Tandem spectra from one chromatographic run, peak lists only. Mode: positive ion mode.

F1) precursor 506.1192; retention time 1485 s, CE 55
Large, >25%	179.041 364.976 162.083 85.891 89.001

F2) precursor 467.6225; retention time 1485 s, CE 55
Large, >25%	189.990 163.640 128.056 59.344 55.783 66.065

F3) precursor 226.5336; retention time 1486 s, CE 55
Large, >25%	210.754 189.010 193.026 140.173 221.899

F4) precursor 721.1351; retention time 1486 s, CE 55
Large, >25%	375.229 504.287 328.694 657.939 650.779

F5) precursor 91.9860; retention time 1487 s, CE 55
Large, >25%	84.028 84.304 80.180 53.163 58.866 51.047

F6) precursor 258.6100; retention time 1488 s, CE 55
Large, >25%	121.824 134.761 136.108 66.522 52.677 53.793

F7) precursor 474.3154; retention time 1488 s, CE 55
Large, >25%	323.095 176.784 209.172 54.985

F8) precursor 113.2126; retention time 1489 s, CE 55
Large, >25%	97.931 111.705 87.215 96.187 70.917 82.592 63.105 53.362

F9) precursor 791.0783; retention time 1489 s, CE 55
Large, >25%	298.362 502.650 324.730 61.032

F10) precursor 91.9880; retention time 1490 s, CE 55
Large, >25%	64.932 64.708 61.701

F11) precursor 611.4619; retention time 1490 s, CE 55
Large, >25%	544.689 438.909 216.894 247.274 109.142 64.055

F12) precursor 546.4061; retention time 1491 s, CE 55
Large, >25%	262.880 91.985 157.572 85.234 234.386 57.222 170.673 73.389 56.440 50.598

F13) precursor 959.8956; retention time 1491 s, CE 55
Large, >25%	68.083 765.482 267.930 407.920 158.980 203.004 931.376 243.735 143.036 70.054

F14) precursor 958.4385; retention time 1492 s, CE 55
Large, >25%	549.289 502.411 555.557 103.063 74.109 71.952

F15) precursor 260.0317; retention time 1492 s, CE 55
Large, >25%	85.719 91.358 166.360 64.765 221.019 77.087 57.561

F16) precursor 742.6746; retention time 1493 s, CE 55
Large, >25%	737.717 368.758 614.562 373.221 390.374 442.910 624.163 78.987 70.035

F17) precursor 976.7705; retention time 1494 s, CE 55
Large, >25%	169.928 470.166 163.835 77.429

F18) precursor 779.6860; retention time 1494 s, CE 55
Large, >25%	212.252 433.292 505.854 447.860 169.079 170.095

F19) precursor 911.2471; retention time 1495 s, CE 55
Large, >25%	97.072 125.907 230.236 67.933

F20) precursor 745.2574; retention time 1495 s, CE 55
Large, >25%	252.123 269.306 304.186 188.210 73.072 107.043 84.069

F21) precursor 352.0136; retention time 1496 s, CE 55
Large, >25%	239.020 194.091 218.207 290.895 54.999 56.961

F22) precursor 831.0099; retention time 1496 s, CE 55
Large, >25%	171.949 788.231 162.133 290.096 236.919

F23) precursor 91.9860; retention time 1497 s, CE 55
Large, >25%	57.943

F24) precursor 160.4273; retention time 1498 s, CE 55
Large, >25%	64.008 132.551 154.077 78.777 109.619 57.752

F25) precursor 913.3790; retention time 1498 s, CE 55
Large, >25%	503.227 450.720 200.699 157.089

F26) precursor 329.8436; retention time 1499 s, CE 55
Large, >25%	193.107 287.896 317.671 84.114

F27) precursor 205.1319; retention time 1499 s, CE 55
Large, >25%	159.801 56.879 91.434 51.738 62.826 170.688 66.234 52.762

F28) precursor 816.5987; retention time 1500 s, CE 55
Large, >25%	536.987 152.270 74.979 97.698 69.683 93.527 71.183 57.837 60.559

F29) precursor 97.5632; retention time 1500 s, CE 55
Large, >25%	85.596 73.421 94.943

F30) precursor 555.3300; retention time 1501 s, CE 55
Large, >25%	98.956 409.878 212.602 119.601 209.388 235.919 67.320 89.395 51.236

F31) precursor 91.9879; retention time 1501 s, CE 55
Large, >25%	90.154 59.912 68.483 70.301 80.630

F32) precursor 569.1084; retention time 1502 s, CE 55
Large, >25%	478.651 62.252 77.288 92.846 59.276

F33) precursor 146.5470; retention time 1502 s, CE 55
Large, >25%	75.218 68.092 53.002 111.009 85.288

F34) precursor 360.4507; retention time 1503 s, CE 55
Large, >25%	151.113 221.035 150.228 67.231 71.579 52.188 66.812 65.816 51.595 52.394

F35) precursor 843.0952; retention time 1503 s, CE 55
Large, >25%	276.103 662.850 468.170 787.228 513.666

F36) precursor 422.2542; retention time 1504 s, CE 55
Large, >25%	375.168 415.679 376.063 114.107 59.062

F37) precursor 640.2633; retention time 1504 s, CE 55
Large, >25%	531.303 204.210 303.308 361.915 249.198 65.075

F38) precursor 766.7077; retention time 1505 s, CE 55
Large, >25%	713.905 185.365 309.538 109.766 113.255 157.023 59.362 62.790 61.085

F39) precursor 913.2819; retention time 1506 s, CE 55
Large, >25%	450.239 91.988 140.010 145.107

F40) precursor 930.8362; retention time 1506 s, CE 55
Large, >25%	887.636 642.479 110.262 210.948 78.197 81.299 236.549 89.469 67.498

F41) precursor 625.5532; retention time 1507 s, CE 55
Large, >25%	598.934 119.114 351.433 491.878 180.169 308.770 119.125 50.073 65.024

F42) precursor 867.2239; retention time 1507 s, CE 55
Large, >25%	663.300 499.867 106.204 177.233 152.837 162.247

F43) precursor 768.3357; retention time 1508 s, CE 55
Large, >25%	165.849 303.878 412.951 59.071

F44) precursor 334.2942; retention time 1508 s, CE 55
Large, >25%	294.016 122.146 68.102 173.192 53.057

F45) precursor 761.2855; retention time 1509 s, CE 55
Large, >25%	96.919 626.299 431.297 146.846 210.827 134.856

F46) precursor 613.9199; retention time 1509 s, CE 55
Large, >25%	93.455 98.815 99.045 123.514 104.747 223.517 71.674 53.068 54.829

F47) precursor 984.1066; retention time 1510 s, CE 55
Large, >25%	297.131 102.087 400.017 311.252 542.225 85.946 216.925 103.922

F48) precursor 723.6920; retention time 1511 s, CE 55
Large, >25%	519.518 186.874 135.018 99.082 112.141

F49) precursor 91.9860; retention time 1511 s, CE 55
Large, >25%	70.143 57.954 78.801 86.418 63.102 51.913

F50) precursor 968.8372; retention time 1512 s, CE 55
Large, >25%	544.785 444.372 376.658 811.731 255.843 278.941

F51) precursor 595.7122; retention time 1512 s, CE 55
Large, >25%	468.476 201.918 69.003 577.588

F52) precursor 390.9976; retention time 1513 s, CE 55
Large, >25%	171.073 193.046 332.258 175.514 74.653 53.704

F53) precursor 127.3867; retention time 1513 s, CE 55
Large, >25%	83.433 86.404 53.904 69.367 52.044

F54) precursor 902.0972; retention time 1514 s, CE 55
Large, >25%	801.604 431.231 335.032 91.885 462.163 94.038

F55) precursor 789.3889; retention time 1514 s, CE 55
Large, >25%	537.699 677.281 158.894 108.083 269.171

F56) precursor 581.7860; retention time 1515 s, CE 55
Large, >25%	186.341 314.706 191.339 195.502 169.514 339.621 341.027 71.494 64.564 63.024

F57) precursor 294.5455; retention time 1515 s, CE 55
Large, >25%	292.168 177.189 142.096 55.891

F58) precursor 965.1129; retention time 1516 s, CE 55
Large, >25%	944.214 960.976 747.677 131.846

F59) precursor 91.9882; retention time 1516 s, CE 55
Large, >25%	63.499 87.155 56.826

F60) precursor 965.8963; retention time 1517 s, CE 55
Large, >25%	406.016 212.947 198.935 314.028 384.260 127.994

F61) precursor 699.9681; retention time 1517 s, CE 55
Large, >25%	207.090 96.854 156.917 146.328 75.564 73.339 54.375 113.206 75.688

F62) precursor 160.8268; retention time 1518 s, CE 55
Large, >25%	130.961 70.382 102.472 62.875 56.315 52.812

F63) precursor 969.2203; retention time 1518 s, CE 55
Large, >25%	104.946 199.411

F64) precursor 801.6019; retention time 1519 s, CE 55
Large, >25%	300.209 343.689 198.135 75.047 84.997 172.980 112.032

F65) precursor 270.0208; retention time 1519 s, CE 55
Large, >25%	76.694 206.272 206.427 105.783 159.484 65.332 51.780 50.593 63.246

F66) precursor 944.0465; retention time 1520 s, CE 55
Large, >25%	770.919 543.369 425.801 228.191 429.670 381.774 428.911 211.833 358.657 70.972

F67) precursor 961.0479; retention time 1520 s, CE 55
Large, >25%	552.805 156.114 865.314 84.097

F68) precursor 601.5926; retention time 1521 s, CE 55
Large, >25%	330.633 116.983 297.578 389.399 74.218 55.432 51.296 69.212 60.339 61.152

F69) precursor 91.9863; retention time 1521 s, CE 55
Large, >25%	79.815 58.513 58.647

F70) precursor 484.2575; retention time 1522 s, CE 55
Large, >25%	127.875 316.257 359.226 146.893

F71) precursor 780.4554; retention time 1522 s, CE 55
Large, >25%	356.983 385.937 552.242 208.995

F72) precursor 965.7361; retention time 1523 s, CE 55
Large, >25%	934.636 725.299 310.457 196.462 141.572 144.959 74.799 165.436

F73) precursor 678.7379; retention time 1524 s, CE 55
Large, >25%	74.382 645.662 193.559 123.188 70.545 66.532 72.608 67.537 75.800 56.797

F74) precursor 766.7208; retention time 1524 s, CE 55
Large, >25%	166.798 718.575 228.863 313.770 137.905 53.928

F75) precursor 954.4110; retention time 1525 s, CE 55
Large, >25%	386.269 401.465 190.100 572.579 555.230 168.195 368.724 444.374 364.172

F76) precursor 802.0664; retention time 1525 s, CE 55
Large, >25%	684.329 640.848 647.050 373.840 82.952

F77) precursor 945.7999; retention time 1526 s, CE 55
Large, >25%	902.849 463.691 463.174 540.609 345.398

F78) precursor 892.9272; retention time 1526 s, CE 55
Large, >25%	757.376 327.849 295.908 354.393 64.922 63.083

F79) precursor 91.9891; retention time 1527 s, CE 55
Large, >25%	67.771 72.039 66.538 82.965

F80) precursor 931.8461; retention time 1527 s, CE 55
Large, >25%	191.789 149.844 139.842 324.674

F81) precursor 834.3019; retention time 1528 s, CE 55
Large, >25%	162.967 299.996 247.248 226.789

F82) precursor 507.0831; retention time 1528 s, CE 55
Large, >25%	384.257 100.073 497.107 266.299 116.013 63.010

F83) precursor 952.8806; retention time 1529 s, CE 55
Large, >25%	97.515 924.831 218.902 125.711 72.704 278.070 97.472 68.789

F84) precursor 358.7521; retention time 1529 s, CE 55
Large, >25%	343.709 343.327 219.122 77.005 102.006

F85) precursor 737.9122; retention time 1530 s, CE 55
Large, >25%	721.786 200.042 125.871 60.015 84.978 59.988

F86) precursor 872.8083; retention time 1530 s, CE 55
Large, >25%	792.815 856.333 516.626 752.351 112.114 94.098

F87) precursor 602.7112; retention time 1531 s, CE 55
Large, >25%	385.617 156.533 212.694 107.268

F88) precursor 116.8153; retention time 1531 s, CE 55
Large, >25%	107.091 59.566 57.067 86.000

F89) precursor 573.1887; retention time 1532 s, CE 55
Large, >25%	286.730 402.947 231.845 281.768 272.166 99.106 63.970

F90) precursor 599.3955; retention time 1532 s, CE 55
Large, >25%	421.274 404.048 94.964 61.949

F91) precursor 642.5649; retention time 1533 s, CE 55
Large, >25%	134.102 52.979 102.608 74.830 52.499 53.082

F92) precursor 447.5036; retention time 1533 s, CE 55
Large, >25%	214.019 264.207 233.850 69.858 145.366 98.446 58.363 78.255

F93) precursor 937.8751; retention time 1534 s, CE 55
Large, >25%	505.985 805.081 422.423 70.371

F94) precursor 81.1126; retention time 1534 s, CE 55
Large, >25%	64.154

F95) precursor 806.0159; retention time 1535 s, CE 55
Large, >25%	672.555 251.178 275.402 258.040 68.571 160.439 103.448 215.487 197.498 77.782

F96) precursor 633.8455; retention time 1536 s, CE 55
Large, >25%	337.576 183.782 175.559 144.578 93.862 69.846 69.842 99.412 81.841 71.314

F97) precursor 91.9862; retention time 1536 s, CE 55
Large, >25%	80.189 81.708 51.625

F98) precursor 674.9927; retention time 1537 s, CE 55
Large, >25%	605.344 184.782 109.015 75.082 61.909

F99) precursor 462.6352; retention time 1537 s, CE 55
Large, >25%	358.065 99.463 91.991 80.003 82.565 53.422 55.319 52.810 51.517 59.467

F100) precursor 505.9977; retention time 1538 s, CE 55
Large, >25%	345.276 347.373 295.865 59.030

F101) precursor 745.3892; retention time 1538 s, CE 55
Large, >25%	722.444 587.060 118.911 389.463

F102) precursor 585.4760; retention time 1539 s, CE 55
Large, >25%	203.974 228.906 140.132 56.015

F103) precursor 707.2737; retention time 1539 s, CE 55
Large, >25%	641.373 420.716 427.734 94.102

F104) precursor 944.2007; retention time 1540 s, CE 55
Large, >25%	494.131 127.341 281.184 101.110 68.394 85.411

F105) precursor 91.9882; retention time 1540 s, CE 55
Large, >25%	79.167 80.818 51.742 54.182 51.643 54.303

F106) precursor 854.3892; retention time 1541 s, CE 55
Large, >25%	478.961 737.701 826.714 594.220 397.448 253.194

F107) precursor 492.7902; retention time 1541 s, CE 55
Large, >25%	201.338 241.443 181.716 144.319 102.657 181.171 130.767 113.625 90.349 242.774

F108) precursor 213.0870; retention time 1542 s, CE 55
Large, >25%	104.119 137.182 59.926 78.033

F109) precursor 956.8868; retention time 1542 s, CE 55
Large, >25%	375.512 135.129 424.737 157.294 80.568 126.984

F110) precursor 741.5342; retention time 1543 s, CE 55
Large, >25%	300.920 395.281 367.978 212.254 176.850 314.833 182.167 129.158 186.961 59.077

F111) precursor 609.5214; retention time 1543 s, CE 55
Large, >25%	224.082 176.936 366.863 200.093 108.049 94.115 69.092

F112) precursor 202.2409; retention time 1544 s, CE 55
Large, >25%	98.355 69.377 165.552 71.429 93.714 96.009 62.857 60.466

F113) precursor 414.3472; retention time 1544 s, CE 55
Large, >25%	268.530 80.858 68.399 87.369

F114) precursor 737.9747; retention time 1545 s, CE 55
Large, >25%	228.591 95.165 477.858 152.676 138.333 105.959 137.269 59.051 55.559

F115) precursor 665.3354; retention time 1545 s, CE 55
Large, >25%	411.892 164.749 170.785 119.312 52.326 53.881 51.101 62.548

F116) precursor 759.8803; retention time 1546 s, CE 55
Large, >25%	106.118 73.566 471.416 272.750 116.487 433.593 145.205 220.539 144.426 69.342

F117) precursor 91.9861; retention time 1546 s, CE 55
Large, >25%	82.408 51.511 91.988 68.639 56.038

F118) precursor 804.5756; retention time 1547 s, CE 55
Large, >25%	535.094 199.194 190.882 63.005

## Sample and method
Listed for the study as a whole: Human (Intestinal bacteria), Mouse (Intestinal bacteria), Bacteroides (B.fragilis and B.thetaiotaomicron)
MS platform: Thermo Q-Exactive HF
Preparation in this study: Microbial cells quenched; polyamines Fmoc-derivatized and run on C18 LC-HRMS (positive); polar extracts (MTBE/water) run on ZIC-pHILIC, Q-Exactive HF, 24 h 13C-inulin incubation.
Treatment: 13C-labelled inulin tracer
Method: Fmoc-derivatization-LC-HRMS
Material: microbial cells
Time: 24 h
This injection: sample source: mouse feces
Project: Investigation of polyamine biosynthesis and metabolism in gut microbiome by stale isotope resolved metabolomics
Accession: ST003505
